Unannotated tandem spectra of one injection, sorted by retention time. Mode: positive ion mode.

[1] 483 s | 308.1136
308.1143=1000
167.9943=295
230.1050=73
166.9847=67
168.9930=62
266.2810=61
227.0817=51
250.1297=47
290.1000=47
191.9900=43
227.2185=43
220.2167=39
260.2441=35
238.2061=34
207.0995=32
167.0063=31
220.0223=31
176.1484=28
229.9890=28
212.8590=23
256.2697=22
289.0253=13

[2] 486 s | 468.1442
364.0821=1000
468.1429=634
368.3508=252
311.2934=234
365.0819=201
287.1429=112
286.0344=69
366.0790=69
369.3553=66
312.0463=61
390.0955=56
260.0196=54
312.2982=51
223.1158=41

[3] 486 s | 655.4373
655.4393=1000
283.2624=176
466.2145=100
268.1074=93
350.1913=62
378.2860=60
225.1274=44
311.3000=43
621.4288=40
268.1777=40
308.2604=40
548.2905=38
653.4725=37
292.1658=35
322.2712=34
334.1706=31
557.3488=31
222.0560=30
616.0403=30
309.2771=29
569.0670=28
210.9021=27

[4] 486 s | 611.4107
611.4136=1000
283.2655=98
549.3432=37
609.3333=35
284.2690=26
308.2655=22
554.5206=20
280.1639=19
321.2320=18
285.1391=18
309.2682=16
326.0449=16
184.0706=15
326.1538=15
213.0226=15
413.2532=14
331.2087=14
469.1127=14
576.4336=14
419.2239=14
459.1978=14
180.1457=14

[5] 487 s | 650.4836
307.2634=1000
308.2672=152
350.1832=102
330.1421=86
283.2610=84
548.2936=80
225.1037=64
311.2966=63
341.2012=58
351.1937=55
325.1630=55
444.2372=51
331.1508=48
435.2311=45
538.0897=45
183.1385=44
268.1014=44
319.1313=44
345.1260=43
345.2476=43
583.9778=42
445.2007=41

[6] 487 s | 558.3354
239.1452=1000
340.3190=338
343.2057=327
360.2577=147
210.1404=141
555.4484=134
344.1960=131
341.3226=128
222.0828=124
250.1077=124
283.2596=122
261.1439=120
317.0075=120
193.0244=115
257.1366=114
380.2843=113
239.2111=111
332.1059=108
250.2529=107
285.2704=104
345.1992=100
330.0492=96

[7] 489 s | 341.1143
259.0360=1000
226.0570=185
260.0378=157
261.0347=58

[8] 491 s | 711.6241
356.3165=1000
310.3071=411
708.4045=275
357.3194=222
338.3070=208
309.2815=150
709.5485=149
239.2337=133
240.2426=102
354.2965=99
709.4022=98
429.2134=96
311.3052=83
425.3760=72
177.1447=68
575.5067=67
437.3818=65
711.6313=64
264.2312=64
409.2503=63
305.1370=62
308.1641=62

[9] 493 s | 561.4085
239.1441=1000
307.2599=947
343.1984=582
344.2097=344
559.3685=254
271.2409=206
336.1445=199
531.0499=189
468.4744=180
229.1436=178
559.4297=169
503.3133=164
499.3254=155
265.1589=144
393.1381=144
367.2659=141
307.2093=139
509.4277=139
559.5182=135
309.2621=128
386.2066=128
394.1405=128

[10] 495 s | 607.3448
607.3453=1000
307.2667=44
549.4987=43
435.2018=35
379.1652=33
604.3807=32
311.2952=26
551.3169=24
605.3729=22
308.2626=20
461.2821=19
550.4955=17
604.9055=17
313.2877=14
415.2189=13
397.1827=11
565.8726=11
605.4128=11
325.2677=10
439.2983=10
548.3493=10
227.1298=10

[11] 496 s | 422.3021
422.3034=1000
404.2928=702
251.1460=224
171.1365=130
405.2971=109
225.1263=84
406.2954=77
364.2812=64
382.3026=59
172.1418=59
420.2433=49
398.2550=45
404.1479=44
232.1036=42
329.1879=40
322.2185=39
192.1394=37
260.0297=36
405.2229=36
420.3514=33
365.1997=33
283.2584=32

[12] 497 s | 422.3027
327.1747=1000
422.3011=965
249.1266=454
404.2852=360
328.1783=313
171.1355=221
405.2961=169
420.3564=162
266.1306=133
406.1376=130
322.2138=126
419.4309=114
420.4566=114
398.2245=108
178.0722=101
251.1474=99
340.2303=98
405.2180=97
176.0106=95
343.2172=95
325.1139=92
215.0331=91

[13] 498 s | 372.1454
316.0834=1000
372.1447=505
260.0206=306
317.0861=157
261.0250=75
191.1415=75

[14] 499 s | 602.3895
413.2152=1000
239.1447=352
585.3640=340
229.1443=196
431.2251=181
241.1482=175
587.3576=156
307.2614=154
414.2181=144
415.2202=132
406.1950=126
357.1906=124
586.3631=118
339.0611=115
432.2552=113
211.0932=112
256.0240=110
433.2329=98
265.2572=92
337.1700=91
293.1787=85
582.2488=85

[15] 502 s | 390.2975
390.2949=1000
313.1607=112
339.2528=87
388.1658=84
207.0981=73
335.2563=72
197.1265=59
209.0968=58
214.0109=58
334.1988=58
259.2044=56
187.1210=49
285.1322=48
251.1650=48
314.1606=47
375.9629=43
224.0641=42
259.0596=38
251.0434=36
325.1456=36

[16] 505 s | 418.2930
418.2921=1000
364.0823=326
245.0894=241
362.2294=202
315.2262=179
416.4263=158
307.1615=153
326.0365=139
316.0939=126
215.0674=122
416.2718=111
261.0197=109
403.3997=109
306.1759=104
242.1429=96
336.3270=96
359.2359=94
400.3187=92
416.2445=90
372.2253=79
261.2586=75
355.9404=70

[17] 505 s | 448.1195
279.9313=1000
428.4253=757
199.9665=315
429.4289=261
281.9252=167
261.9243=63
280.9291=61

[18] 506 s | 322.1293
322.1292=1000
167.9942=507
269.9044=117
186.0310=106
166.9925=84
190.0295=75
304.1152=57
171.1106=41
240.2357=39

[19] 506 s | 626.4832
283.2629=1000
284.2693=397
624.4036=143
311.2928=121
623.4195=120
459.2057=105
429.0177=104
477.2768=88
571.1998=79
438.2339=73
459.2446=73
386.1711=71
475.4220=70
190.1573=68
299.1776=65
293.0677=65
195.1230=64
574.4580=63
291.2624=62
193.1190=56
567.3435=56
390.8039=56

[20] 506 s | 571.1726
571.1724=1000
399.0252=401
404.1859=328
569.5383=126
400.0214=109
405.1870=87
377.0474=82
368.3502=75
331.2144=59
313.2042=51
369.1694=47
401.0207=45
343.0568=45
244.0135=44
235.1303=38
331.2961=37
262.1399=35
295.1889=34
369.3580=33
569.3554=30
302.1130=29
406.1856=28

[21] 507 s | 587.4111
587.4125=1000
569.5285=178
421.2505=97
530.3420=95
262.1443=88
570.5359=86
280.1540=73
216.1363=63
244.1330=40
234.1453=34
585.3734=32
189.1296=32
478.2534=32
331.3142=29
285.2768=29
282.1609=25
413.2118=23
354.2329=23
571.5364=22
187.1124=22
186.0949=21
531.3344=21

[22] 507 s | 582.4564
283.2634=1000
284.2685=237
421.2505=166
325.2095=132
409.2768=83
207.1391=70
423.2754=62
269.1487=55
280.1597=51
326.2153=47
235.1361=46
289.1975=46
335.1947=45
367.2105=40

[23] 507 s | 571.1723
571.1724=1000
569.5340=354
399.0239=329
404.1879=254
377.0438=127
400.0283=101
331.2178=90
368.3569=69
313.2028=68
317.2506=58
401.0180=52
313.2981=42
244.0148=39
333.2433=38
405.2268=34
281.1400=32
295.2031=30
569.3105=30
334.2466=27
379.0480=25
332.2219=25
378.1479=24

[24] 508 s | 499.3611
499.3590=1000
335.2179=81
236.1303=39
343.2069=33
336.2216=29
206.1189=23
285.2637=23
254.1378=15
284.2630=14
442.2940=13
218.1233=12
257.0471=12
191.1803=11
497.3181=11
314.1024=10
293.1805=10
235.0585=10
496.4789=10
289.1964=10
436.4979=10
344.2149=10
497.5622=10

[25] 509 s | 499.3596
499.3601=1000
335.2144=124
336.2226=48
247.2037=46
387.2245=26
254.1416=25
263.2391=21
218.1127=18
224.1547=17
337.2248=16
226.1256=15
335.1527=15
236.1249=14
216.1048=14
231.1695=14
318.1964=13
215.1300=13
234.1131=13
191.1415=12
207.0952=12
331.1639=12
284.0548=11

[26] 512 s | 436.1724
358.1208=1000
332.1070=974
436.1752=866
359.1288=731
323.1447=315
301.1594=267
223.1112=219
287.1653=218
283.2663=166
312.0867=163
385.6611=159
223.2088=154
164.0648=147
333.1179=138
375.3219=131
208.1234=127
228.0498=126
376.3176=126
207.1176=124
268.2089=124
284.9724=122
380.3308=119

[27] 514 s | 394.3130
312.1986=1000
295.2076=368
360.3247=153
284.2087=142
243.2088=131
197.1313=124
337.3159=99
263.1227=84
261.2334=82
183.1581=80
236.1197=79
199.1155=78
313.1973=78
276.2270=76
392.3275=74
266.0469=72
276.2518=72
178.1260=70
326.1583=69
208.1641=69
278.2565=68
313.2340=66

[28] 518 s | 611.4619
309.2794=1000
258.1694=651
310.2833=330
308.1516=304
240.1593=268
551.5153=237
552.5114=208
308.2924=192
609.3459=170
549.3592=148
309.1396=131
423.3164=123
219.2117=105
233.2314=105
423.2306=102
608.3747=101
309.1664=98
548.3579=93
277.1490=88
327.2341=88
251.1316=86
537.6830=83

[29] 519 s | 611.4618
309.2757=1000
310.2761=240
258.1741=236
551.5073=215
308.2977=196
259.1697=153
244.1284=131
311.2870=130
609.3480=106
288.1204=104
307.1310=96
515.3342=93
496.3079=92
262.1595=87
288.2451=85
242.1033=83
263.1275=82
271.2711=82
281.1563=82
213.0711=81
592.2986=77
277.1307=76

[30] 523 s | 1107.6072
1107.6078=1000
683.6291=43
682.6365=39
993.4814=29
935.5244=27
184.0728=26
1085.6204=25
537.4910=24
1087.6250=24
229.1371=24
401.2217=24
321.1777=23
804.5504=22
629.3563=22
633.5037=21
376.7110=19
339.2264=18
716.4393=18
445.0598=17
255.1590=17
563.2522=17
806.5554=17

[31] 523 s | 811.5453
249.0626=1000
336.2574=997
466.2620=674
452.2440=603
184.0714=560
435.2362=433
809.4858=431
459.2561=360
375.2912=352
577.5129=346
808.4941=346
318.2447=343
430.2455=334
441.2647=317
337.2598=307
434.2288=295
473.2728=292
491.2968=280
361.2754=272
455.3588=263
456.3486=261
350.2682=246

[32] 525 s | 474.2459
418.1824=1000
191.1417=863
474.2470=563
419.1870=231
173.1405=108
192.1476=92
225.1286=91
403.1986=79
284.1255=70
193.1466=65
471.3456=64
324.1432=62
420.1866=57
285.1306=45

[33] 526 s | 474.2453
418.1805=1000
191.1436=880
474.2447=641
419.1835=330
173.1345=119
442.4354=107
269.0794=103
192.1577=97
324.1402=94
202.1706=94
174.1447=88
336.1627=82
393.0454=79
214.1019=77
213.0682=75
225.1325=73
420.1903=72
472.3454=68
251.0483=66
347.1477=66
194.1538=62
204.0789=62

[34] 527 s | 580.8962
368.3511=1000
311.2952=668
369.3560=175
579.3862=147
394.3618=91
521.4128=86
335.2018=74
578.5361=65
577.5165=59
255.1629=58
312.3027=57
572.2876=54
566.3067=52
483.3699=48
497.3564=48
267.2659=47
578.3767=46
229.2240=45
264.1599=45
411.1577=44
283.2632=44
328.3203=43

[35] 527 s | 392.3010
195.1187=1000
293.1933=609
181.1043=372
196.1218=271
275.1798=229
265.2015=164
238.0957=154
182.0943=151
303.0958=137
184.0692=135
295.1924=125
211.1206=124
375.1821=124
209.1022=111
249.1657=108
250.1731=104
292.2045=85
225.1434=84
311.2687=84
243.2129=82
380.2966=79
263.1797=78

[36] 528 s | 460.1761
237.1271=1000
356.1136=429
293.1898=281
209.1336=259
238.1318=152
460.1724=108
222.1048=108
223.1076=95
294.1956=73
358.1053=59
404.1088=57
300.0490=54
357.1120=52
279.1752=45
458.4697=42

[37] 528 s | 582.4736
368.3518=1000
311.2950=521
369.3578=218
394.3699=110
328.3303=65
191.1481=64
312.3037=64
313.3090=55
579.4082=47
247.1434=45
254.2901=45
402.1532=45
184.0608=43
337.1633=43
416.3943=43
335.1719=42
580.5944=42
355.1007=41
211.1300=40

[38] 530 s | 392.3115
209.1350=1000
392.3141=944
293.1928=561
195.1201=368
249.1646=188
275.1879=160
265.1983=156
265.2258=141
323.1755=110
177.1726=87
211.1296=84
224.0650=80
237.0658=80
278.2488=80
266.1967=77
275.1263=77
294.2028=77
275.2929=65
181.1087=41

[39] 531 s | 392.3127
392.3144=1000
209.1360=484
195.1197=267
210.1426=224
275.1798=155
261.1900=124
231.2213=120
244.2135=107
265.2098=104
312.1916=95
180.0787=94
390.2664=86
293.1964=79
203.8654=76
269.1384=74
249.1633=73
277.1979=73
268.2714=71
295.1874=65
348.2935=64
378.2497=64
389.3914=62

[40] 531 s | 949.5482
949.5524=1000
946.4894=52
311.2961=33
947.5110=32
946.6404=31
291.2115=29
184.0888=25
578.3323=25
383.3240=25
804.5490=25
399.1859=24
281.0995=23
947.5878=23
881.9536=23
563.4845=22
945.6038=22
244.1624=21
947.1105=20
558.2625=20
595.3346=20
392.3071=20
519.3166=20

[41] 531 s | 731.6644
362.3442=1000
591.5355=900
589.5184=539
592.5338=521
363.3458=344
224.1957=161
563.4941=146
184.0729=141
364.3555=119
392.3242=117
728.4133=100
593.5457=93
306.2613=92
440.2559=90
412.2574=89
182.1559=82
389.2048=82
259.2072=82
321.1143=80
601.4175=80
339.2828=78
699.5238=77

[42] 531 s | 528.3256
362.0659=1000
209.1345=719
251.1420=282
209.0977=202
193.0471=199
364.0696=190
225.1292=184
355.2042=172
281.1422=169
363.0656=169
461.2338=161
525.3751=149
301.1618=143
511.3137=143
466.4590=141
185.0806=137
234.1971=137
281.8940=135
391.9125=135
297.2387=129
301.1821=129
287.1458=128

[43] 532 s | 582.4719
368.3544=1000
311.2940=320
369.3578=241
328.3195=94
183.1014=61
579.4171=45
580.4124=44
206.0949=43
311.2413=43
506.4975=42

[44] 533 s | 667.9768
310.3096=1000
389.2521=556
665.4231=489
447.2929=412
564.4065=321
293.2160=303
362.3434=295
563.3809=275
505.3339=254
448.2977=248
369.3064=238
331.2032=236
390.2573=233
650.6144=216
650.4466=211
260.2045=184
370.3231=176
374.1994=176
201.1826=172
509.2722=169
545.4384=168
377.3127=165

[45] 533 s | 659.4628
659.4625=1000
306.1644=403
376.2801=386
505.3370=191
563.3789=191
389.2362=183
362.3365=146
336.1771=133
447.2971=113
563.5092=101
254.1378=83
493.3646=80
621.4123=80
564.3821=67
506.3413=66
249.0672=65
449.2975=64
310.3201=61
460.2714=61
510.2863=60
656.6055=60
601.4398=59

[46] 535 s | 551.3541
551.3505=1000
439.2301=234
185.0808=225
491.3369=219
440.2305=205
439.2615=170
549.3430=133
297.1828=131
295.0773=125
283.1173=116
549.3813=114
194.0737=112
492.3437=107
168.9998=99
352.1640=99
189.0864=98
299.1199=97
244.1307=94
461.3918=90
223.1090=89
279.2045=89
294.1975=87

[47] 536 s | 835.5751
835.5745=1000
575.5029=327
576.5046=149
312.2905=102
311.2950=89
573.4955=75
833.5034=72
832.5157=54
350.2679=46
833.4625=42
211.1220=40
665.3602=39
772.5005=38
245.2232=37
691.4191=36
327.0929=35
449.1447=31
831.5010=31
802.5977=31
356.2739=29
701.0580=29
507.3911=28

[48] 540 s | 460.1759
237.1271=1000
404.1125=413
189.1267=384
238.1285=188
460.1723=117
405.1118=94
356.1116=73
190.1296=55
348.0483=49
300.0591=47
209.1322=41

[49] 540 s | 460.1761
237.1263=1000
404.1146=584
189.1262=377
460.1735=180
405.1167=168
238.1317=163
406.1190=90
190.1279=76
300.0540=67
222.1060=59
207.0780=58
197.0995=53
237.2439=49
213.1449=45
176.0622=42
207.1098=41
209.1352=41

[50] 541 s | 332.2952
332.2931=1000
286.1102=122
330.2972=111
216.1849=95
227.0691=74

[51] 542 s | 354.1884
354.1882=1000
228.0488=259
268.0821=178
315.0923=31
230.0406=25
284.1022=25
199.0455=23
201.0633=21
229.0464=20
172.1134=20
273.1972=17
302.0834=17
237.1178=14
269.0872=13
214.1350=13
239.1462=13
274.1785=12

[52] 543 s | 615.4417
615.4431=1000
343.2050=529
295.2057=471
344.2075=122
597.5609=78
296.2113=68
265.1595=44
313.2987=40
464.2632=33
463.2658=32
329.2418=29
598.5663=28
239.1419=27
240.1575=26
217.1592=24
519.3307=22
312.2954=22

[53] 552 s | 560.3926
560.3880=1000
446.2512=750
558.3717=694
197.0815=463
448.2668=368
334.1263=254
236.1251=147
447.2527=142
501.3770=135
234.1103=122
221.0827=114
500.3690=113
237.1296=95
449.2657=92
451.2263=87
233.1090=81
193.0519=79
498.3547=78
230.1137=74
216.1018=73
388.2503=66
290.1378=58

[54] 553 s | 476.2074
476.2134=1000
316.0775=461
420.1388=384
364.0804=379
260.0245=350
365.1874=350
239.1428=324
197.1033=315
372.1321=313
323.1749=302
183.0838=253
364.3583=229
239.1907=228
365.3565=228
198.1009=184
309.2817=173
419.1403=169
428.3494=158
474.2519=153
421.1415=149
306.1087=140
374.1463=138

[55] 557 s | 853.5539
291.0731=1000
266.0424=474
284.0523=458
309.0854=375
327.0931=349
249.0616=337
248.0317=336
193.0971=321
184.0386=215
206.0230=164
231.0549=161
273.0636=140
292.0755=122
575.5050=86
240.1594=72
267.0463=71
328.1004=65
310.0905=63
463.3438=54
285.0540=50
851.7406=48
232.0378=47

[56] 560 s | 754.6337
364.3571=1000
365.3598=236
184.0742=141
752.4670=53
366.3689=48

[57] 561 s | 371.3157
312.3270=1000
313.3261=204
280.1068=132
283.2645=116
204.1031=104
314.3279=93
236.1082=92
301.2593=81
369.2383=81
234.0322=79
242.1857=79
283.1012=77
230.0342=70

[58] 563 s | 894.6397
336.2880=1000
284.1873=871
505.4586=867
266.1758=719
308.2961=656
240.1577=569
258.1705=497
541.3438=393
891.5414=335
506.4630=305
276.1814=303
619.4772=269
302.1948=230
892.6163=190
337.2953=181
593.4507=167
890.5932=158
363.2116=158
523.3444=156
413.2612=155
238.1802=147
611.2835=142

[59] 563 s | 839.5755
364.2870=1000
249.0660=691
350.2700=659
206.0209=437
473.2722=391
487.2919=386
575.5005=339
313.2694=258
462.2525=226
480.2733=226
365.2904=205
184.0763=199
366.2946=181
231.0545=172
393.1804=170
488.2804=164
837.9897=164
375.2921=160
184.0342=159
466.2570=158
360.1993=157
491.2818=153

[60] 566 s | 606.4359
295.2055=1000
276.1602=350
322.1639=267
434.2875=230
258.1487=227
336.1805=184
235.1335=161
217.1217=100
356.1176=93
259.1493=87
606.4330=84
494.3158=75
189.1277=72
435.2932=63
277.1630=57
323.1667=55
554.2095=52
281.1496=52
382.1876=51
364.1751=49
190.1269=47
337.1851=47

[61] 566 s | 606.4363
295.2057=1000
276.1588=851
434.2933=569
336.1806=527
322.1639=443
258.1476=400
235.1331=347
217.1211=248
189.1292=236
435.2924=223
606.4393=191
382.1824=152
356.1133=136
259.1510=132
364.1765=130
323.1634=125
494.3136=122
443.2990=114
294.1670=107
217.1557=93
337.1828=88
436.2981=79

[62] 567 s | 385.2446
273.1202=1000
385.2442=493
274.1230=268
177.1691=59
323.3179=53
293.1975=47
199.1560=45
185.1298=43
288.7250=40

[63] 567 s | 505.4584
505.4586=1000
251.0449=169
321.1247=80
377.1875=77
252.0498=70
379.2172=45
379.2765=37
219.1590=35
187.0448=31
503.4390=29
380.2296=29
378.1911=28
240.1449=26
269.1651=26
461.2929=26
197.0798=25
310.0640=24
487.4994=24
420.3833=23
456.4524=22
191.1441=21
366.1764=21

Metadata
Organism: Trachymyrmex septentrionalis fungus garden
Mass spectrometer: maXis
Method: C18 reversed phase, ESI, maXis Q-TOF
Material: fungus garden
Extract: dichloromethane/methanol
Data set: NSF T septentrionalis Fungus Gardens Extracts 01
